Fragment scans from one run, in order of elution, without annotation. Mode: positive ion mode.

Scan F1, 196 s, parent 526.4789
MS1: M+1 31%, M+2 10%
m/z 526.487 [100], 508.479 [25], 462.393 [25], 425.972 [25], 423.929 [25], 401.285 [25], 352.007 [21], 349.859 [21], 349.170 [21], 346.698 [21], 346.191 [21], 343.664 [21], 343.149 [21], 342.870 [21], 340.952 [21], 334.311 [21], 333.887 [21], 331.244 [21], 329.913 [21], 243.092 [50], 121.097 [25], 100.081 [50].

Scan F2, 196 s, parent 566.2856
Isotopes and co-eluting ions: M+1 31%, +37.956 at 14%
m/z 548.422 [33], 527.242 [33], 526.487 [67], 437.177 [33], 436.169 [33], 393.173 [33], 346.133 [33], 321.130 [67], 264.075 [33], 263.112 [33], 262.130 [33], 252.846 [33], 248.142 [33], 246.158 [67], 234.124 [33], 211.820 [33], 191.074 [33], 190.053 [33], 144.930 [33], 120.083 [100], 96.976 [67], 49.918 [33].

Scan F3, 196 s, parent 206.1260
m/z 206.123 [42], 151.193 [14], 150.040 [14], 146.083 [14], 139.016 [14], 138.096 [14], 136.026 [14], 134.101 [28], 124.037 [28], 113.030 [14], 111.005 [71], 110.104 [14], 105.928 [14], 102.871 [14], 102.041 [28], 101.008 [14], 95.975 [14], 83.001 [100], 80.877 [14], 70.948 [14], 61.012 [28], 54.044 [14].

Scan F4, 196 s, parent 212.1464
m/z 195.081 [50], 188.966 [50], 174.046 [50], 164.946 [50], 157.856 [43], 150.105 [43], 148.930 [43], 147.889 [43], 146.130 [43], 144.046 [43], 143.071 [43], 142.095 [43], 139.889 [43], 124.026 [50], 112.861 [50], 111.007 [100], 98.074 [100], 97.064 [100], 89.062 [50], 82.999 [100], 75.017 [50], 45.035 [50].

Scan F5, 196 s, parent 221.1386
m/z 212.237 [50], 204.084 [50], 189.097 [50], 187.079 [50], 177.021 [50], 176.089 [50], 158.066 [50], 149.065 [43], 147.066 [43], 146.084 [43], 145.872 [43], 145.075 [43], 120.054 [50], 118.845 [50], 102.965 [50], 100.940 [50], 94.003 [50], 82.999 [50], 74.039 [50], 72.081 [50], 62.982 [100], 56.051 [100].

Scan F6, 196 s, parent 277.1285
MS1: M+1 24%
m/z 185.040 [20], 177.796 [10], 166.092 [30], 163.137 [10], 159.095 [10], 157.047 [30], 155.985 [10], 152.090 [10], 151.054 [10], 150.896 [10], 140.023 [10], 136.077 [10], 120.083 [100], 107.048 [10], 98.975 [40], 87.880 [10], 84.047 [30], 76.040 [30], 73.913 [10], 61.080 [10], 59.057 [10], 47.011 [10].

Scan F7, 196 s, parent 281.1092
m/z 203.064 [11], 198.979 [17], 198.123 [6], 194.932 [6], 193.127 [6], 187.058 [6], 176.069 [6], 152.073 [6], 151.035 [6], 150.033 [11], 149.033 [11], 136.067 [100], 128.021 [6], 120.084 [11], 111.001 [6], 101.058 [6], 98.978 [11], 85.026 [6], 84.043 [6], 82.027 [6], 59.063 [6], 41.905 [6].

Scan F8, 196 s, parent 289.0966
m/z 281.108 [25], 273.851 [25], 260.762 [25], 244.123 [25], 242.166 [25], 228.907 [50], 194.934 [25], 180.020 [21], 179.869 [21], 173.947 [25], 170.161 [25], 163.036 [25], 136.080 [100], 132.014 [25], 121.067 [25], 104.864 [25], 98.976 [25], 96.034 [25], 91.056 [25], 85.975 [25], 65.898 [25], 43.946 [25].

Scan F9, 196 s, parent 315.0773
m/z 296.962 [32], 288.725 [16], 272.699 [16], 268.096 [16], 256.975 [63], 254.933 [16], 232.932 [79], 223.057 [16], 221.881 [14], 214.963 [32], 195.081 [16], 159.102 [16], 157.080 [32], 154.930 [16], 150.926 [16], 131.065 [16], 129.093 [16], 98.978 [100], 84.060 [16], 66.951 [16], 52.959 [16], 43.944 [16].

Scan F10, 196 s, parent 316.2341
m/z 293.100 [50], 288.086 [50], 261.200 [50], 256.968 [100], 256.102 [100], 253.101 [50], 235.078 [50], 233.295 [50], 216.949 [100], 214.969 [50], 198.965 [50], 172.950 [50], 158.089 [50], 157.133 [100], 155.044 [50], 154.935 [100], 145.845 [50], 130.068 [50], 103.880 [50], 98.979 [100], 86.100 [100], 57.072 [50].

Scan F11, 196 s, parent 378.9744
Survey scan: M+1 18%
m/z 351.928 [50], 319.319 [50], 296.972 [50], 284.258 [50], 276.731 [50], 257.978 [50], 252.918 [50], 245.096 [50], 244.094 [100], 243.089 [50], 235.179 [43], 229.173 [43], 228.919 [43], 227.974 [43], 224.984 [43], 214.965 [50], 188.177 [50], 184.814 [50], 165.211 [50], 148.859 [50], 97.022 [50], 84.084 [50].

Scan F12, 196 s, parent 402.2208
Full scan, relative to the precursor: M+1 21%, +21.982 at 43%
m/z 281.972 [9], 258.973 [9], 254.927 [9], 252.822 [9], 251.064 [9], 237.931 [9], 237.125 [9], 229.160 [9], 174.062 [18], 151.899 [9], 146.072 [9], 141.988 [9], 116.076 [83], 107.918 [9], 87.074 [9], 86.098 [100], 85.003 [9], 76.984 [9], 70.070 [18], 69.073 [9], 60.081 [9], 55.021 [9].

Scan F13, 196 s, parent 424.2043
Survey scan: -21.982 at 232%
m/z 424.198 [100], 422.400 [14], 416.095 [14], 383.013 [14], 327.142 [41], 326.156 [14], 300.921 [14], 298.925 [14], 297.718 [14], 286.744 [14], 284.085 [14], 281.144 [28], 255.120 [12], 253.721 [12], 252.853 [12], 241.006 [14], 214.094 [14], 146.889 [14], 138.056 [14], 136.065 [14], 111.060 [28], 104.026 [14].

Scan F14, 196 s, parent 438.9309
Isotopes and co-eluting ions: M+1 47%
m/z 303.021 [100], 296.048 [100], 294.997 [100], 285.086 [100], 273.194 [100], 246.052 [100], 233.018 [100], 230.980 [100], 227.041 [100], 226.288 [100], 214.958 [100], 213.124 [100], 212.923 [100], 211.789 [100], 190.953 [100], 187.996 [100], 152.979 [100], 146.894 [100], 79.961 [100], 74.997 [100], 62.016 [100], 43.042 [100].

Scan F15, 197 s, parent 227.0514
m/z 210.083 [32], 184.085 [32], 168.141 [49], 155.072 [32], 139.842 [32], 126.025 [32], 125.101 [32], 122.073 [32], 121.060 [49], 120.947 [17], 120.069 [17], 114.944 [32], 113.003 [32], 110.098 [32], 103.011 [49], 100.113 [32], 99.875 [32], 84.998 [100], 79.060 [32], 70.067 [32], 54.057 [32], 43.020 [49].

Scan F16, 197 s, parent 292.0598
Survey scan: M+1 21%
m/z 251.991 [50], 223.979 [50], 190.913 [50], 174.922 [50], 174.029 [100], 164.032 [50], 145.945 [26], 145.055 [26], 142.153 [26], 141.867 [26], 141.106 [26], 140.077 [26], 138.908 [26], 133.077 [26], 131.049 [50], 128.969 [26], 127.148 [26], 126.986 [26], 126.060 [26], 116.966 [26], 98.982 [76], 46.064 [50].

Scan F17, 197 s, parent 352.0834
m/z 342.717 [40], 293.165 [40], 282.172 [40], 280.887 [40], 248.060 [40], 230.056 [40], 223.962 [40], 192.041 [100], 185.124 [21], 183.977 [21], 179.080 [21], 174.031 [100], 164.053 [21], 163.052 [21], 162.087 [21], 157.837 [21], 157.122 [21], 155.063 [21], 150.845 [21], 140.082 [40], 115.073 [40], 74.097 [40].

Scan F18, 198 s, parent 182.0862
m/z 169.003 [4], 141.046 [4], 139.128 [7], 137.053 [4], 128.059 [3], 126.858 [3], 126.066 [3], 124.012 [4], 123.008 [3], 121.036 [4], 117.023 [4], 111.008 [18], 106.128 [7], 101.010 [7], 99.981 [45], 98.978 [100], 83.000 [18], 71.953 [11], 63.977 [4], 55.981 [4], 54.986 [18], 45.034 [4].

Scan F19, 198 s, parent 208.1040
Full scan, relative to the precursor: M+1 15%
m/z 193.156 [100], 192.152 [60], 178.124 [40], 122.099 [20], 113.006 [20], 111.004 [20], 107.052 [20], 106.073 [20], 104.012 [20], 101.007 [20], 99.981 [40], 98.976 [40], 97.055 [20], 92.978 [20], 84.994 [60], 84.006 [20], 82.999 [40], 59.051 [60], 57.034 [40], 53.922 [20], 45.035 [20], 41.038 [20].

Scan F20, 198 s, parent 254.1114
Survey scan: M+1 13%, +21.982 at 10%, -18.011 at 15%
m/z 208.172 [8], 165.067 [5], 163.092 [3], 150.119 [5], 147.058 [5], 141.949 [3], 136.079 [100], 134.101 [3], 132.101 [3], 127.085 [3], 124.114 [3], 123.045 [15], 121.063 [3], 119.055 [30], 118.071 [5], 106.092 [3], 97.942 [3], 95.060 [3], 91.056 [22], 87.047 [3], 45.033 [5], 41.046 [3].

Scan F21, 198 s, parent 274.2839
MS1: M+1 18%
m/z 274.282 [100], 256.275 [18], 196.119 [9], 183.986 [9], 182.077 [9], 168.134 [9], 139.062 [9], 136.080 [18], 112.921 [9], 106.092 [18], 105.078 [9], 102.100 [9], 98.980 [27], 95.088 [9], 94.079 [9], 93.070 [9], 88.075 [27], 87.031 [9], 85.032 [36], 70.960 [9], 70.066 [18], 57.071 [27].

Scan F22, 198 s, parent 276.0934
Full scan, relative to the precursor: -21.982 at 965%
m/z 274.284 [33], 270.904 [33], 256.939 [33], 251.924 [33], 240.025 [33], 233.181 [33], 216.093 [33], 202.076 [33], 196.812 [29], 193.887 [33], 193.047 [29], 192.885 [29], 190.887 [29], 182.981 [29], 174.900 [33], 170.073 [33], 110.072 [33], 98.976 [100], 71.090 [33], 66.092 [33], 60.084 [33], 55.890 [33].

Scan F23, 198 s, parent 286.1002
m/z 280.235 [50], 269.098 [50], 233.205 [50], 215.845 [50], 202.006 [50], 200.976 [50], 198.973 [43], 198.096 [43], 197.961 [43], 195.989 [43], 194.081 [100], 192.971 [50], 166.056 [50], 143.038 [50], 130.071 [50], 125.088 [50], 119.061 [50], 98.978 [50], 88.019 [50], 85.034 [100], 81.069 [50], 46.067 [50].

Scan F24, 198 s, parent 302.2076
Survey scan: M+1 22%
m/z 260.964 [50], 218.943 [25], 202.108 [100], 198.947 [25], 198.048 [25], 162.090 [25], 154.937 [25], 145.052 [50], 144.109 [25], 136.074 [25], 123.120 [25], 102.977 [25], 99.077 [25], 98.976 [25], 93.996 [25], 86.099 [50], 85.033 [75], 81.069 [25], 60.081 [25], 59.047 [25], 57.070 [50], 44.051 [25].

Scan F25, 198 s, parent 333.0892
m/z 310.999 [33], 302.214 [33], 291.867 [33], 283.993 [33], 274.920 [33], 232.889 [33], 230.046 [33], 224.821 [33], 204.953 [29], 204.042 [67], 198.191 [33], 192.043 [33], 183.796 [33], 176.024 [33], 174.142 [33], 174.023 [100], 173.133 [33], 147.983 [33], 139.012 [33], 136.062 [33], 59.063 [33], 51.965 [33].

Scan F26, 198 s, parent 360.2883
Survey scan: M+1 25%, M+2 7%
m/z 258.973 [24], 214.961 [48], 213.077 [12], 212.934 [24], 208.089 [12], 196.946 [12], 196.109 [12], 195.136 [12], 190.150 [12], 186.943 [12], 186.020 [12], 180.186 [12], 169.850 [12], 168.116 [12], 163.149 [12], 148.964 [12], 85.032 [100], 83.089 [12], 72.083 [12], 70.064 [12], 60.081 [12], 58.954 [12].

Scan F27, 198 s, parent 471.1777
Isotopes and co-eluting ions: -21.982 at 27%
m/z 377.161 [100], 335.146 [67], 334.051 [33], 333.833 [33], 309.323 [33], 298.167 [33], 285.896 [33], 281.243 [33], 277.185 [33], 250.287 [33], 243.221 [33], 243.103 [67], 162.076 [67], 140.012 [33], 139.092 [33], 136.061 [33], 127.046 [67], 123.992 [33], 71.022 [33], 63.010 [33], 48.004 [33], 41.038 [33].

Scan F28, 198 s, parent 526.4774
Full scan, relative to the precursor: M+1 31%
m/z 526.474 [100], 389.684 [20], 384.009 [20], 376.389 [20], 371.199 [20], 364.887 [20], 348.042 [20], 347.340 [20], 339.056 [20], 336.725 [20], 275.123 [20], 258.909 [20], 224.948 [20], 215.247 [20], 207.980 [20], 175.836 [20], 174.124 [20], 153.123 [20], 141.175 [20], 134.885 [20], 102.055 [20], 66.080 [20].

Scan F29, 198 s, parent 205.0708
m/z 187.055 [10], 177.212 [10], 159.063 [77], 146.088 [8], 144.094 [8], 142.110 [8], 141.046 [8], 139.988 [8], 138.093 [8], 135.064 [10], 132.045 [19], 131.063 [29], 116.017 [10], 104.061 [10], 102.041 [19], 85.015 [100], 77.011 [10], 68.933 [10], 63.927 [10], 56.962 [10], 56.051 [10], 50.079 [10].

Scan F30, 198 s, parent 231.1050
m/z 198.997 [50], 187.014 [50], 185.074 [50], 182.191 [50], 171.055 [50], 170.921 [50], 162.875 [43], 162.140 [43], 161.861 [43], 158.079 [50], 130.893 [100], 104.846 [50], 99.059 [100], 81.049 [50], 72.081 [50], 59.066 [100], 53.993 [43], 52.985 [43], 51.951 [43], 50.009 [43], 47.947 [43], 40.955 [50].

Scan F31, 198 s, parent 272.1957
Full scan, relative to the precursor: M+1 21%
m/z 172.944 [7], 168.017 [7], 165.998 [7], 154.939 [7], 148.113 [7], 145.069 [7], 144.105 [7], 141.070 [14], 139.980 [7], 137.074 [7], 136.066 [14], 129.098 [14], 111.088 [21], 98.983 [7], 85.029 [100], 83.086 [7], 81.030 [7], 77.975 [7], 75.029 [14], 69.001 [7], 60.083 [7], 57.068 [7].

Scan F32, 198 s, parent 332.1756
m/z 237.985 [25], 237.030 [25], 225.243 [25], 223.069 [25], 212.120 [25], 189.049 [25], 173.144 [50], 159.187 [25], 154.128 [25], 140.871 [50], 136.067 [75], 132.085 [25], 128.115 [25], 123.058 [25], 98.971 [25], 87.061 [25], 86.099 [100], 85.029 [75], 84.080 [25], 71.984 [25], 60.084 [50], 45.921 [25].

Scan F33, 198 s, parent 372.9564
m/z 346.264 [50], 337.143 [50], 330.935 [50], 312.925 [100], 261.321 [50], 256.970 [50], 252.989 [50], 249.090 [43], 232.954 [50], 214.971 [100], 208.872 [50], 197.173 [50], 174.188 [50], 172.946 [50], 170.978 [50], 151.917 [50], 148.935 [50], 146.880 [50], 123.064 [50], 88.915 [50], 63.939 [50], 43.052 [50].

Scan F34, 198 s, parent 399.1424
m/z 399.140 [87], 382.334 [24], 340.926 [24], 291.061 [12], 288.067 [12], 285.907 [24], 270.062 [12], 261.048 [12], 258.975 [12], 256.973 [100], 227.139 [12], 215.117 [24], 180.979 [12], 172.090 [12], 161.138 [12], 158.130 [12], 152.947 [12], 131.041 [12], 98.975 [12], 64.931 [12], 49.983 [12], 43.913 [12].

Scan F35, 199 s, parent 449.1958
m/z 339.705 [33], 339.167 [33], 331.695 [33], 331.135 [33], 330.874 [33], 329.342 [33], 309.086 [33], 301.108 [33], 273.705 [33], 266.921 [33], 259.824 [33], 256.979 [33], 250.227 [33], 228.953 [33], 216.238 [33], 135.125 [33], 72.944 [33], 60.024 [33], 59.063 [100], 56.956 [33], 45.046 [33], 42.924 [33].

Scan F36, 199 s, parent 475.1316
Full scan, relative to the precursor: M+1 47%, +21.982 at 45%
m/z 431.220 [25], 415.095 [25], 414.969 [25], 385.076 [25], 355.075 [37], 341.069 [25], 302.835 [25], 256.975 [100], 217.034 [12], 209.059 [12], 206.812 [12], 206.085 [12], 197.799 [12], 195.824 [12], 183.990 [12], 183.137 [12], 168.831 [12], 167.084 [25], 159.977 [12], 157.163 [25], 67.007 [25], 59.063 [25].

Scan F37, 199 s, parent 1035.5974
m/z 1001.921 [67], 977.727 [67], 932.559 [67], 854.536 [100], 772.873 [67], 719.685 [67], 407.091 [33], 390.747 [33], 386.749 [33], 385.280 [33], 376.310 [33], 374.806 [33], 367.787 [67], 366.328 [67], 365.183 [33], 363.131 [33], 360.773 [33], 354.397 [33], 354.011 [33], 351.367 [33], 346.994 [33], 341.072 [67].

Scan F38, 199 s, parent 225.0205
m/z 148.022 [6], 146.044 [6], 132.990 [6], 124.030 [44], 123.102 [6], 122.073 [6], 111.004 [47], 105.036 [19], 101.953 [100], 101.010 [44], 100.112 [6], 98.982 [19], 98.097 [13], 96.089 [13], 95.034 [6], 94.067 [6], 83.975 [13], 83.000 [36], 72.083 [6], 70.073 [6], 69.896 [6], 44.051 [6].

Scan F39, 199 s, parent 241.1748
m/z 98.978 [100], 54.986 [3].

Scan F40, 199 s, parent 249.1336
m/z 140.005 [17], 137.072 [9], 136.064 [26], 131.026 [9], 130.861 [9], 124.069 [9], 121.938 [9], 119.941 [9], 118.005 [9], 106.964 [9], 105.064 [9], 104.072 [9], 102.036 [9], 101.068 [9], 98.978 [100], 95.082 [9], 85.012 [9], 67.093 [9], 59.051 [9], 58.039 [9], 53.071 [9], 43.037 [9].

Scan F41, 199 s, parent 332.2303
m/z 313.968 [6], 255.167 [6], 241.183 [6], 212.118 [6], 184.139 [6], 173.133 [14], 153.133 [6], 145.055 [11], 136.066 [6], 135.125 [6], 128.112 [6], 125.000 [3], 123.058 [6], 111.123 [6], 103.040 [6], 98.987 [6], 94.863 [6], 86.098 [11], 85.029 [100], 81.074 [6], 69.070 [8], 60.084 [11].

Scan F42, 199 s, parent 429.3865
m/z 429.387 [100], 352.297 [100], 332.261 [100], 241.975 [50], 239.962 [50], 231.115 [50], 229.899 [50], 225.254 [50], 220.775 [50], 212.151 [50], 207.785 [50], 200.051 [50], 193.799 [50], 185.212 [50], 168.829 [50], 158.086 [100], 150.936 [50], 138.994 [50], 138.032 [50], 137.929 [50], 136.070 [50], 127.913 [50].

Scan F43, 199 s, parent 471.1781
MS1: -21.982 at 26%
m/z 471.177 [100], 413.093 [11], 329.985 [11], 313.005 [16], 295.980 [11], 268.169 [5], 258.959 [5], 256.970 [5], 253.135 [11], 252.934 [5], 225.235 [5], 206.794 [5], 202.875 [5], 199.247 [5], 177.025 [5], 172.125 [5], 165.155 [5], 152.118 [5], 146.016 [5], 144.004 [5], 93.892 [11], 73.010 [11].

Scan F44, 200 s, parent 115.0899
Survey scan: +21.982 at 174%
m/z 104.053 [4], 96.066 [4], 84.867 [4], 82.064 [4], 72.083 [4], 70.067 [100], 69.060 [4], 66.949 [4], 64.042 [4], 61.978 [4], 59.942 [4], 56.965 [9], 56.022 [4], 55.058 [4], 54.929 [4], 54.026 [4], 53.917 [4], 49.996 [4], 48.992 [4], 44.051 [4], 43.059 [4], 42.955 [4].

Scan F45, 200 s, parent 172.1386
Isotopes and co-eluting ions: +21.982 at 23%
m/z 172.135 [50], 155.066 [25], 147.194 [25], 145.057 [25], 129.056 [25], 128.053 [25], 119.087 [25], 118.071 [25], 107.084 [25], 102.062 [25], 84.044 [25], 82.071 [25], 81.068 [25], 79.056 [25], 72.083 [25], 71.052 [25], 70.900 [25], 70.067 [100], 60.081 [75], 59.075 [25], 58.068 [50], 56.056 [25].

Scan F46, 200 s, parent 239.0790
m/z 198.048 [5], 152.040 [5], 137.992 [5], 130.093 [5], 127.875 [3], 126.058 [3], 124.061 [3], 123.932 [3], 123.061 [3], 117.997 [3], 113.958 [5], 112.925 [3], 108.977 [3], 102.058 [3], 98.978 [100], 96.985 [3], 87.048 [3], 76.908 [3], 71.952 [3], 62.009 [3], 57.075 [3], 54.967 [3].

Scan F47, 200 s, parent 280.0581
m/z 262.187 [10], 202.065 [16], 194.935 [10], 150.027 [97], 149.027 [100], 121.896 [5], 111.946 [5], 104.094 [5], 101.063 [5], 98.975 [16], 97.070 [5], 92.109 [5], 80.957 [5], 65.021 [5], 60.057 [5], 58.076 [10], 57.071 [21], 56.968 [5], 54.012 [5], 53.043 [5], 46.064 [5], 42.034 [5].

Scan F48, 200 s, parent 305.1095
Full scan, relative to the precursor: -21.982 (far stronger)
m/z 280.101 [50], 262.187 [50], 252.942 [50], 252.056 [50], 230.030 [50], 224.069 [50], 222.882 [50], 203.093 [50], 200.057 [50], 178.877 [50], 175.852 [50], 167.897 [50], 166.090 [50], 163.994 [50], 161.956 [50], 150.027 [100], 149.020 [50], 134.899 [50], 117.129 [50], 112.104 [50], 104.892 [50], 46.068 [50].

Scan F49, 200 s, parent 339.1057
m/z 274.983 [5], 256.972 [100], 214.966 [5], 210.056 [3], 98.978 [22].

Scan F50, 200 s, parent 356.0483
m/z 343.927 [8], 296.955 [17], 287.902 [17], 256.975 [100], 255.106 [8], 213.192 [4], 182.193 [4], 180.065 [4], 179.054 [4], 177.103 [4], 174.790 [4], 171.055 [4], 157.852 [4], 156.825 [4], 154.938 [4], 143.989 [4], 139.002 [4], 136.060 [8], 129.981 [4], 127.944 [4], 123.982 [4], 98.978 [30].

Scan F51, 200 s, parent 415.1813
m/z 415.184 [22], 385.064 [10], 370.162 [7], 325.063 [65], 312.927 [7], 303.089 [7], 286.052 [17], 283.129 [22], 274.985 [7], 265.122 [17], 256.977 [100], 225.179 [7], 144.056 [7], 139.103 [3], 136.064 [3], 134.027 [3], 133.053 [3], 131.041 [3], 130.091 [3], 122.078 [13], 119.128 [7], 98.980 [10].

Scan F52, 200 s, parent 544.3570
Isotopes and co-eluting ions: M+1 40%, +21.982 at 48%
m/z 483.334 [30], 423.929 [30], 350.379 [30], 327.258 [30], 314.187 [100], 296.171 [45], 256.970 [30], 215.107 [30], 189.151 [15], 187.002 [15], 184.957 [15], 183.114 [15], 176.121 [15], 173.134 [30], 164.190 [15], 164.087 [15], 162.961 [15], 155.872 [15], 150.917 [15], 146.040 [15], 136.060 [30], 72.082 [30].

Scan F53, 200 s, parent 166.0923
m/z 166.094 [14], 125.028 [14], 121.036 [14], 120.081 [35], 112.009 [69], 111.005 [28], 106.032 [7], 103.055 [21], 102.014 [68], 101.011 [14], 95.052 [14], 93.069 [14], 91.060 [7], 87.885 [7], 84.000 [100], 83.001 [28], 81.031 [7], 77.038 [7], 68.050 [7], 66.977 [7], 56.052 [7], 53.923 [7].

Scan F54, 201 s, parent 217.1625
m/z 155.073 [3], 148.065 [6], 132.012 [3], 129.146 [3], 120.066 [3], 111.050 [13], 110.042 [3], 101.055 [3], 100.073 [3], 98.979 [36], 97.919 [3], 86.959 [3], 83.050 [6], 82.031 [6], 76.932 [3], 74.931 [13], 72.081 [100], 71.961 [3], 57.057 [3], 56.049 [3], 55.055 [21], 47.070 [6].

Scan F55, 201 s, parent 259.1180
m/z 211.118 [30], 183.028 [15], 175.067 [15], 165.077 [15], 155.070 [15], 151.944 [15], 143.011 [15], 140.063 [15], 130.069 [15], 129.141 [15], 123.061 [15], 114.003 [15], 110.063 [15], 106.894 [15], 100.973 [15], 99.985 [15], 98.978 [100], 91.100 [15], 82.118 [15], 80.929 [15], 72.082 [15], 59.905 [15].

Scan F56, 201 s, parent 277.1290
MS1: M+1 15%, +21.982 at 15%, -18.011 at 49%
m/z 277.128 [40], 170.864 [20], 167.115 [20], 165.876 [20], 157.048 [60], 151.057 [40], 149.034 [20], 140.027 [40], 126.102 [20], 123.045 [20], 122.064 [40], 120.087 [20], 112.025 [20], 111.002 [20], 98.976 [100], 89.943 [20], 80.939 [40], 76.041 [100], 71.049 [20], 66.956 [20], 58.996 [20], 55.947 [20].

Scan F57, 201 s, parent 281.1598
m/z 198.985 [14], 179.035 [14], 156.973 [7], 152.072 [14], 151.033 [20], 150.027 [14], 149.027 [14], 147.102 [7], 138.078 [7], 136.067 [100], 134.068 [7], 121.067 [7], 119.048 [34], 118.048 [7], 98.982 [14], 97.109 [7], 93.996 [7], 91.060 [14], 86.101 [7], 76.045 [7], 58.901 [7], 57.071 [7].

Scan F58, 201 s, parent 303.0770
m/z 201.896 [12], 200.043 [12], 198.935 [12], 185.005 [12], 183.099 [12], 176.937 [24], 166.099 [12], 158.963 [12], 149.115 [12], 138.881 [12], 131.047 [12], 121.103 [12], 120.087 [100], 112.966 [12], 111.986 [12], 107.058 [12], 102.968 [12], 102.058 [36], 82.939 [12], 62.983 [12], 60.048 [24], 54.989 [12].

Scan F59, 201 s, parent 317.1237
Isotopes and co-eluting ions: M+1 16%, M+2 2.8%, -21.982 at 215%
m/z 299.112 [18], 256.979 [27], 234.925 [18], 172.051 [9], 170.045 [100], 166.971 [9], 152.036 [18], 147.086 [45], 138.021 [9], 123.023 [9], 119.084 [18], 118.058 [9], 115.976 [9], 100.974 [9], 98.980 [45], 97.107 [9], 85.006 [9], 82.945 [18], 64.018 [9], 58.921 [9], 55.048 [9], 47.996 [9].

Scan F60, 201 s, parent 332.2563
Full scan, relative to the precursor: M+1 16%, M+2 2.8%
m/z 332.258 [21], 273.184 [3], 255.164 [9], 246.239 [3], 204.122 [4], 170.047 [4], 153.133 [5], 149.070 [3], 145.050 [10], 144.110 [5], 135.126 [3], 103.042 [5], 98.985 [3], 95.089 [3], 86.103 [3], 85.029 [100], 69.069 [7], 60.082 [8], 59.064 [3].

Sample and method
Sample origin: Homo sapiens
Instrument: ABI Sciex 6600 TripleTOF
Run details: material: breast cancer cells; genotype: wild type; strain: MCF-7; chromatography: Reversed phase; ACQUITY UPLC BEH Amide (100 x 2.1mm,1.7um)
Data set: Untargeted metabolomic profile in control and YEATS4 knockdown MCF-7 cells
